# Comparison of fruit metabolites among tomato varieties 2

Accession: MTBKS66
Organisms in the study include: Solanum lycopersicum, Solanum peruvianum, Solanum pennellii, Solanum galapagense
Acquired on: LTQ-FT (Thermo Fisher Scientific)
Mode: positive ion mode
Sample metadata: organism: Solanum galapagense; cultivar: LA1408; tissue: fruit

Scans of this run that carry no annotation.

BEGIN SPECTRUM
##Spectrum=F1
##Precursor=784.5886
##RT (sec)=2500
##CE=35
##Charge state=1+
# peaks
504.5301:100
720.8829:95
479.4496:83
599.7317:59
643.3616:51
503.6841:43
553.4382:42
747.9978:41
573.5971:36
738.6573:34
622.3506:33
507.4426:31
598.4147:28
414.2870:27
END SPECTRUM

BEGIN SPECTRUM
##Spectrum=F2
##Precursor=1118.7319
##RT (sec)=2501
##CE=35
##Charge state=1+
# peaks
955.5640:100
893.0988:66
1091.3206:33
497.4309:21
386.3721:19
609.4471:13
610.4799:11
END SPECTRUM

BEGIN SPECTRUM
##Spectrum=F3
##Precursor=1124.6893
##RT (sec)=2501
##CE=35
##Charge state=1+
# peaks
1066.6340:100
1065.7490:49
1106.6414:29
1105.6975:8
995.6003:8
1096.6354:4
1038.5936:4
994.5496:3
END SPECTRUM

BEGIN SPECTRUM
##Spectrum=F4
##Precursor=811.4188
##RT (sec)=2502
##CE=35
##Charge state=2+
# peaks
737.1022:100
680.2137:50
736.4644:21
666.3820:15
788.2408:14
1165.6204:14
722.8154:12
680.9390:11
788.9791:9
793.6895:9
1164.6929:8
1222.5544:7
1066.5511:6
1166.5255:4
END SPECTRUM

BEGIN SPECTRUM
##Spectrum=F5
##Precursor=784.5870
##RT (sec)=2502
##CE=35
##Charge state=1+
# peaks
767.6028:100
502.4577:80
504.4830:78
520.1630:73
599.4770:67
641.8499:67
512.4766:54
414.7009:48
601.0078:46
591.4751:46
753.6854:39
649.2440:31
643.4958:28
559.5865:27
END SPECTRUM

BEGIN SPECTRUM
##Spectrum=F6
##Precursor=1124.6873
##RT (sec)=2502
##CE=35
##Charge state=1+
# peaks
1066.5278:100
1106.5881:25
995.5017:7
1067.6503:4
1038.5859:4
1096.5366:3
END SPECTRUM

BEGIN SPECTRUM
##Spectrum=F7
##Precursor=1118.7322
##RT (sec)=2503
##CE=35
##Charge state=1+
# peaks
1043.7721:100
862.4220:32
556.1979:20
668.2454:17
859.1509:16
908.2634:16
1052.8230:15
876.3873:13
610.3222:11
989.5037:8
END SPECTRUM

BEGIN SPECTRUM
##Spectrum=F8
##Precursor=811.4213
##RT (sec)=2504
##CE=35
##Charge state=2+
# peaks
736.8123:100
680.3612:58
737.5293:25
788.2963:18
1165.4795:16
722.9707:13
793.6874:12
666.5595:11
788.9820:9
1164.4819:7
1166.5183:7
1066.4580:5
728.0962:5
1222.5115:5
END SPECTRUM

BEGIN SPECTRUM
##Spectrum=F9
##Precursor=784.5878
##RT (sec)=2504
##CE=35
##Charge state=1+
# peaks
504.4709:100
520.5299:74
502.3182:64
319.1396:47
559.6745:39
643.5565:38
554.0536:37
599.3055:34
498.5967:34
717.5251:28
621.8607:27
670.7853:26
591.4615:24
478.5859:20
END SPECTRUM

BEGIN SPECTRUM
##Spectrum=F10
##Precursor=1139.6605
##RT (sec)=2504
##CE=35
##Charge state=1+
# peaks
1081.5067:100
1121.5507:37
1010.5398:4
1082.6207:4
END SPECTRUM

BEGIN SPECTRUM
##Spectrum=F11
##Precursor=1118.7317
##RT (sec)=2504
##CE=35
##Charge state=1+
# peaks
956.3889:100
609.5594:46
561.5618:29
1010.6967:28
890.2889:28
1005.2422:26
989.9976:26
629.4904:25
863.9767:24
421.2685:22
823.3629:20
827.4741:14
986.3939:13
942.5026:7
END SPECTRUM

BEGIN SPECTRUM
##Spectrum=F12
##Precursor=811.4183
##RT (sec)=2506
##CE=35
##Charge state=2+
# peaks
736.9214:100
680.2515:39
788.5174:19
1165.5636:16
666.1951:12
680.9263:11
722.7835:7
794.0424:7
1222.5837:7
1066.4755:6
1164.5621:5
1166.4417:5
995.3987:4
666.9749:4
END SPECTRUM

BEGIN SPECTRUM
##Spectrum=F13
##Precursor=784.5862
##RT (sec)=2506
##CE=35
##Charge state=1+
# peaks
504.5366:100
559.7983:65
502.4580:54
553.9122:42
643.4457:40
522.3212:34
748.5644:33
621.8002:24
599.4666:22
520.2532:22
671.3116:22
492.4853:18
601.7498:15
649.3026:15
END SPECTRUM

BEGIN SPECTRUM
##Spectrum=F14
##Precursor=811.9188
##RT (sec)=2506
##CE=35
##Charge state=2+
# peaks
737.3216:100
680.5663:70
736.6853:45
789.0046:36
737.9634:33
666.5850:22
1166.5457:20
794.1890:18
1165.5616:15
723.4726:15
681.4533:10
1067.4534:10
1066.5094:9
1223.5065:9
END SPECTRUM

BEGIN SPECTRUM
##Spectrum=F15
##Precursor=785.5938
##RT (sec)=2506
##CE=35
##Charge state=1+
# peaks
553.3762:100
767.7191:53
502.1850:50
505.5662:31
523.3893:28
520.2752:27
600.5612:23
656.8264:23
492.8969:22
767.0971:21
520.9543:20
732.2950:18
522.3177:18
739.4943:14
END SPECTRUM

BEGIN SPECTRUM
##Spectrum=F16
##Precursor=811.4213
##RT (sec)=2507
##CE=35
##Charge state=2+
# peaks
736.8550:100
680.4615:43
737.5571:27
788.5035:24
1165.5665:19
666.3443:15
722.8234:11
793.6434:11
1164.5363:9
679.8330:8
1066.4740:7
1222.5995:7
1166.6211:6
995.5022:5
END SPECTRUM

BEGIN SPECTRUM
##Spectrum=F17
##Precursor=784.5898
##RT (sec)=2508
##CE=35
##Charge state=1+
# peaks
502.3821:100
520.3819:94
504.3986:70
559.4294:63
643.5197:48
549.8815:39
649.4339:31
703.8206:18
712.0674:18
522.3657:17
317.1435:16
766.5336:16
387.0812:15
598.5721:14
END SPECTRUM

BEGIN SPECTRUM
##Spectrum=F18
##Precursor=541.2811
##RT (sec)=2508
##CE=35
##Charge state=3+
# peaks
736.5231:100
491.3853:13
509.7341:10
525.6555:5
680.0663:5
737.4232:4
497.8491:4
END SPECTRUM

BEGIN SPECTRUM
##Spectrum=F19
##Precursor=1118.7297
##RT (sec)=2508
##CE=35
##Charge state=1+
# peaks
873.5963:100
986.5732:64
838.4814:60
956.1992:49
737.9185:36
938.8557:33
1100.7866:32
863.4788:30
648.9635:20
535.4702:12
END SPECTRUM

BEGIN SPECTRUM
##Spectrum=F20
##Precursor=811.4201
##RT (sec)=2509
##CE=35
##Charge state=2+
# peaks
736.7538:100
680.2593:56
737.4828:34
1165.5370:21
788.3150:16
666.4477:15
681.0605:11
722.8265:11
1164.5839:9
789.0777:8
1066.4395:8
794.0894:7
723.4824:7
802.2028:6
END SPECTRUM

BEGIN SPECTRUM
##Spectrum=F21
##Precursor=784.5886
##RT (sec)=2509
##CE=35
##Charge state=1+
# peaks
502.3098:100
520.3556:91
643.5079:70
504.3093:48
775.6746:28
289.1272:22
622.2735:20
599.2117:20
391.1814:19
741.3610:17
526.4922:15
575.6517:14
765.9451:12
662.6474:11
END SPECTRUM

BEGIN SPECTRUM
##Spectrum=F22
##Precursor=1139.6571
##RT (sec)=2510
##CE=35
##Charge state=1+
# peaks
1081.5420:100
1121.5950:38
1053.6140:3
END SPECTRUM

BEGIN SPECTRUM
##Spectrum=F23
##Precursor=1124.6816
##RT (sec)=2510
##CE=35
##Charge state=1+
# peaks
1066.5759:100
1065.5737:40
1106.5715:23
1105.6617:11
995.5715:7
994.5815:5
1038.6470:4
1096.6658:4
END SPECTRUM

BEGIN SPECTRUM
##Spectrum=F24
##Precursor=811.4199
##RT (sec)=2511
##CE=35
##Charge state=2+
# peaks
736.8074:100
680.3776:68
737.4655:34
1165.4868:20
666.2111:19
788.2949:14
722.8177:12
1164.4944:10
788.8961:9
1166.6372:9
793.6336:9
1222.5092:7
728.0392:7
1066.4926:5
END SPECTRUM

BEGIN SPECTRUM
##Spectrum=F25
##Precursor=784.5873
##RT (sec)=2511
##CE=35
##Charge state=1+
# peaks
504.2171:100
502.5214:60
766.3875:54
599.6785:47
741.0745:39
691.0948:38
573.3354:37
752.3247:36
643.3227:35
537.3092:28
725.1325:26
614.5536:24
767.1949:21
737.6540:18
END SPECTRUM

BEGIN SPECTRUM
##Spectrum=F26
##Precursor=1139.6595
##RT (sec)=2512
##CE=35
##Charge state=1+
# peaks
1081.5450:100
1121.5758:40
1010.4917:5
1053.5490:4
1082.4098:3
1111.5693:3
END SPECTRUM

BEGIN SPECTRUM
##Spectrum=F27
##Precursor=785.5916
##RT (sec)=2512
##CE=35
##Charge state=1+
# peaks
503.1489:100
644.8544:85
767.3646:80
502.3030:61
505.5896:60
522.4516:59
492.5623:56
451.1975:47
521.2316:39
559.6417:29
478.5244:24
726.8542:20
504.3691:20
620.9783:18
END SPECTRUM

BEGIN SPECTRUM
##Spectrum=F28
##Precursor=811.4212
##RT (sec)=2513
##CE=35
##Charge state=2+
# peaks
736.9164:100
680.3915:50
788.2930:14
1165.5392:13
793.7419:11
666.2442:10
722.8185:9
1164.7015:7
1222.5791:6
1066.4724:6
789.1002:6
1166.5890:6
737.8665:4
723.4639:4
END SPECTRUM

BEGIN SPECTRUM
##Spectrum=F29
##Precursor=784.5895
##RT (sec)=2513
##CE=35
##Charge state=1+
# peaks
504.4402:100
520.3315:66
686.6223:45
612.5201:45
766.3524:43
469.2452:34
601.3716:34
335.2895:31
511.3749:25
274.0788:23
643.3122:23
669.5048:21
594.3500:21
573.2732:20
END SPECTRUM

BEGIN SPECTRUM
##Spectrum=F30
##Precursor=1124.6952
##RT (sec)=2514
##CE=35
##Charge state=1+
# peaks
1066.6383:100
1065.7137:54
1106.6234:25
1105.6683:8
995.6636:7
1096.6715:4
1038.6392:4
994.5442:3
END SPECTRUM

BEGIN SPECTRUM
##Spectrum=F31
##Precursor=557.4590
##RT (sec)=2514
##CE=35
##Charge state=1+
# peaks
539.4362:100
521.4397:96
503.4422:20
415.3713:16
487.5255:12
423.4545:10
473.3436:10
401.4887:10
279.3470:7
437.3138:6
395.3735:6
335.4111:5
387.4547:5
451.4232:5
END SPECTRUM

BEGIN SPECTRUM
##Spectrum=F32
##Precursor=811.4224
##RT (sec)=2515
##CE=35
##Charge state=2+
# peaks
737.1276:100
680.2476:49
736.4732:35
788.3318:23
1165.5598:21
722.8259:17
681.0005:17
666.1845:15
793.5759:12
1164.5410:8
1066.4611:7
1222.5115:7
728.0875:6
789.0616:6
END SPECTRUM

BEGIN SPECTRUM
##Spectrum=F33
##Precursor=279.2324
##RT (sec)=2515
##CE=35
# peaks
261.2883:100
243.1937:97
223.1371:41
195.1563:37
95.0789:35
209.1507:35
123.1525:35
151.1705:29
173.1964:27
179.1690:24
205.1505:23
191.2144:22
177.1653:22
165.1884:21
END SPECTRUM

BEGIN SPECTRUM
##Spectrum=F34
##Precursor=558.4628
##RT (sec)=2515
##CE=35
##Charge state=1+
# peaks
521.4728:100
539.3757:99
540.4734:58
522.5214:54
503.4437:24
415.3285:23
487.4355:22
401.3875:15
423.3221:14
473.4628:13
387.3901:13
504.5207:13
409.4053:12
416.4283:11
END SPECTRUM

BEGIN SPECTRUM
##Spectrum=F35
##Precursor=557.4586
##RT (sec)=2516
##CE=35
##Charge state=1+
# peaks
521.4216:100
539.3748:82
415.3718:16
503.5228:16
487.4858:11
423.3849:9
387.4233:8
369.3487:8
473.5151:8
451.4009:7
429.4556:7
401.3762:7
459.5017:7
433.3872:7
END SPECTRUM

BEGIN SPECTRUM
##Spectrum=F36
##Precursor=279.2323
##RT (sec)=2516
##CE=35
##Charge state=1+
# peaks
261.1945:100
243.2147:90
209.2018:38
223.1643:38
195.1707:37
95.0715:36
137.1835:34
151.1250:29
173.1529:26
177.1562:24
187.1675:24
181.0864:21
163.1675:20
191.2110:19
END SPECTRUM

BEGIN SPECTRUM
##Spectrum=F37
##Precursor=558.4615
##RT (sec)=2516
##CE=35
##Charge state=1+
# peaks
540.3878:100
522.5167:95
539.3853:95
521.3939:94
415.3825:29
487.3411:27
503.4141:21
504.5046:19
537.5474:17
387.4510:16
416.3801:15
401.4342:15
317.2586:14
424.3406:13
END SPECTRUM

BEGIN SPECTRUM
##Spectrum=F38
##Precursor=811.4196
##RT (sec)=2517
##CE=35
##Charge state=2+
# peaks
736.7798:100
680.1709:45
737.4549:34
1165.5166:21
680.9481:17
788.3062:14
666.2159:13
793.5775:13
722.8492:12
1066.4431:11
1164.6326:9
1222.5586:8
789.0193:7
727.9662:7
END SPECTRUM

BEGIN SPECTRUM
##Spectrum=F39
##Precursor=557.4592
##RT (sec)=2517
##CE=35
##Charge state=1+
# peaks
539.3361:100
521.5059:86
503.5241:18
415.3582:10
423.3870:10
487.4792:9
409.4347:9
387.3990:8
473.4847:8
451.4083:7
401.3983:7
395.4745:6
459.4972:6
397.3930:5
END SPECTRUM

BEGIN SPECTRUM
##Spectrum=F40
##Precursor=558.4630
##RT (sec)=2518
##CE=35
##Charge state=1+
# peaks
539.4478:100
521.4294:90
522.3949:69
540.3980:65
415.3691:26
401.4044:21
503.4520:21
487.4024:18
387.3821:17
504.4281:16
473.4207:14
423.2863:13
416.4004:12
451.3969:11
END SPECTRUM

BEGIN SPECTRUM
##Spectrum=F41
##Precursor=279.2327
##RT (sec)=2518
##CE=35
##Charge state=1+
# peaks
261.1645:100
243.2142:88
209.2290:45
223.1697:38
137.0612:35
195.2204:34
123.0597:33
151.0835:28
165.1853:24
187.2177:23
109.1087:21
179.1932:20
173.1853:20
191.1918:20
END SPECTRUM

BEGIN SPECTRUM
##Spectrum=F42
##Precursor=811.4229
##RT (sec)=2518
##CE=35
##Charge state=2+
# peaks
736.9244:100
680.4564:50
1165.5269:13
788.2671:11
666.2000:11
723.1307:11
1222.5908:7
793.6627:7
728.0502:7
1164.4993:7
789.0193:6
666.8451:6
1066.5575:6
737.9755:5
END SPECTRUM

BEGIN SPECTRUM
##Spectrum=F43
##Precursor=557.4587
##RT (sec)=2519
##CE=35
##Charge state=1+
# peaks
539.3498:100
521.4261:96
503.3517:22
415.3234:15
487.4080:12
423.4322:10
401.4739:9
433.5050:8
369.4189:8
387.4286:7
437.3016:7
451.3539:7
279.3170:7
409.4769:6
END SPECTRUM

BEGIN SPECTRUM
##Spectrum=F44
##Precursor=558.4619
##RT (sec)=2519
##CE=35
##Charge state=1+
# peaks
522.4187:100
540.3970:90
539.4061:85
521.4350:75
503.3936:21
487.4083:20
415.4139:18
504.5359:17
401.2642:15
387.4568:15
416.4467:14
501.4559:12
459.4681:11
388.3903:11
END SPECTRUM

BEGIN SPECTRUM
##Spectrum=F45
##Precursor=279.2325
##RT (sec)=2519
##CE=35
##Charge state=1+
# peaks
243.1937:100
261.3058:91
209.2638:42
137.1155:33
123.0966:29
223.2749:28
151.1559:27
195.0850:25
165.1077:24
177.2122:23
191.1460:21
179.1880:21
181.2133:20
205.1316:18
END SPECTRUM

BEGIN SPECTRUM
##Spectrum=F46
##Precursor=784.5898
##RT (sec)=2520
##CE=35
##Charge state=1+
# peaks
504.4129:100
502.3787:88
766.3571:69
677.0269:43
519.9995:40
643.4549:38
488.3046:36
612.7626:35
725.1262:34
671.3856:24
599.4532:24
600.4938:16
524.5032:14
586.4597:13
END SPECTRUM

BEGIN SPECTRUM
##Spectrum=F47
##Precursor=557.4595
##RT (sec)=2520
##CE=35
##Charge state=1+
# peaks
539.3847:100
521.5345:83
503.4817:16
415.3647:15
487.5870:14
387.4675:10
423.3741:9
279.2718:7
473.4376:6
451.4078:6
317.3343:6
501.3466:6
429.4501:5
299.3268:5
END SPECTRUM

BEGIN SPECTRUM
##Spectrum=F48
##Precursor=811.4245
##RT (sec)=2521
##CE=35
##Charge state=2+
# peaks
736.9296:100
680.3939:50
788.5177:16
722.9987:15
1165.5226:14
666.4943:11
793.5605:8
1222.4963:7
1164.5282:7
1066.5168:7
737.9254:6
1166.5811:5
802.1146:4
681.4510:3
END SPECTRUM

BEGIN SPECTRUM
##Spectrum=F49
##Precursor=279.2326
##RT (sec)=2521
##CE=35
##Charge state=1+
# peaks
243.2053:100
261.2441:93
223.2485:43
209.1688:42
195.1372:37
137.1251:37
151.1734:30
165.1566:28
177.2149:23
181.1944:22
179.2133:21
191.2167:21
173.2093:18
187.2272:18
END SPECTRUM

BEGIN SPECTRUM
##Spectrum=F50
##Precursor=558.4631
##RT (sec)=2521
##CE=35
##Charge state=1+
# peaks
522.5076:100
540.5530:71
539.6718:55
521.4024:41
504.4877:20
415.4230:16
537.4703:15
487.3292:14
503.4611:14
424.2931:12
488.4275:11
473.3505:9
423.4301:9
388.2887:8
END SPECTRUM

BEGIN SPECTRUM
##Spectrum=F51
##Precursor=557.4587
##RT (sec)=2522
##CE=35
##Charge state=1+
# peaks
539.3788:100
521.4229:97
415.4781:17
503.4485:16
423.4283:13
487.3445:11
409.3804:8
451.4800:8
459.4877:8
473.3956:8
387.4009:7
331.3526:7
265.2925:7
383.3260:7
END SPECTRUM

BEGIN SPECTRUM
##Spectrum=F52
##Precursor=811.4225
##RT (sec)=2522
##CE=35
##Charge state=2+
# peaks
736.7188:100
737.4628:56
680.1962:56
788.5086:24
1165.5193:23
681.1182:16
666.2211:15
1222.5166:13
722.7576:12
1066.4133:9
1166.4592:8
793.9401:8
1164.4572:8
1065.3485:6
END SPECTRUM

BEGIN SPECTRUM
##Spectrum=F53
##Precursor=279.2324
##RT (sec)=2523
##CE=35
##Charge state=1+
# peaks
261.2606:100
243.2204:90
137.0803:39
195.1723:33
223.1135:32
123.1223:30
151.1189:23
109.1098:21
181.2021:20
179.1825:19
187.2112:19
191.2297:16
161.2006:13
205.1034:13
END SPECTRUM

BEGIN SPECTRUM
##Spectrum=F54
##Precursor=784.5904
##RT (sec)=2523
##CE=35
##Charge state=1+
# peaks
766.5076:100
599.4830:82
520.6246:78
548.4921:63
504.4291:62
502.4997:60
283.3104:50
748.4455:38
562.1806:35
695.3530:28
459.3538:25
601.6669:23
767.8358:16
466.3719:16
END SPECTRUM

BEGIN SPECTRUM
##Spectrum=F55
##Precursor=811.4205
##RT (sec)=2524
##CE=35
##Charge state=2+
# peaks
736.8470:100
680.4473:49
737.5110:25
788.5170:20
1165.5690:18
722.9057:13
666.2372:11
679.8158:9
1222.4832:8
1164.5508:7
1066.4723:6
794.0135:6
1166.5112:6
727.9898:5
END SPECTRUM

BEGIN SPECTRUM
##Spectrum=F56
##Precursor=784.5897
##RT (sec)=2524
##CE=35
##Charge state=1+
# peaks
504.4578:100
520.3777:87
559.3533:53
560.4059:44
501.9024:42
756.6489:42
672.4110:37
601.5248:36
671.3231:34
752.4582:32
522.4532:25
555.0157:25
591.6102:25
710.4849:22
END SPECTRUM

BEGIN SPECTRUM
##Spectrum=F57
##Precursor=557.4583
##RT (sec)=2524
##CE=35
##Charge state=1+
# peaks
539.4169:100
521.3502:74
503.4977:20
487.4106:16
409.3766:11
513.8300:10
451.4415:10
317.3343:10
501.4474:10
459.2975:9
473.3453:9
423.4442:8
331.2852:7
387.4526:7
END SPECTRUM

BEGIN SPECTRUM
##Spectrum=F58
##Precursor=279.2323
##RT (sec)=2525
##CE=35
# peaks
261.2457:100
243.2755:89
209.2071:51
223.2240:37
195.1290:29
123.1556:25
173.1385:24
191.2404:23
187.2359:22
181.1997:21
165.0997:21
163.1809:21
205.0712:19
219.2074:14
END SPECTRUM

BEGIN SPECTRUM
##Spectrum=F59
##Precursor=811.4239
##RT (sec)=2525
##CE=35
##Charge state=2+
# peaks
736.7678:100
680.2117:43
737.4596:29
1165.4830:18
680.9598:17
788.3661:16
666.2456:15
722.8291:13
1222.5515:8
1164.4845:8
1066.3701:7
794.0682:6
789.1544:5
723.4948:5
END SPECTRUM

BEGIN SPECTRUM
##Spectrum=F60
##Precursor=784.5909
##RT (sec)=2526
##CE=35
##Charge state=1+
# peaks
502.5423:100
504.4432:74
704.8357:61
520.3007:54
559.8121:46
748.4219:40
765.7233:30
721.5494:26
707.1726:25
650.5903:20
733.9842:19
609.7429:18
610.9808:17
686.5350:14
END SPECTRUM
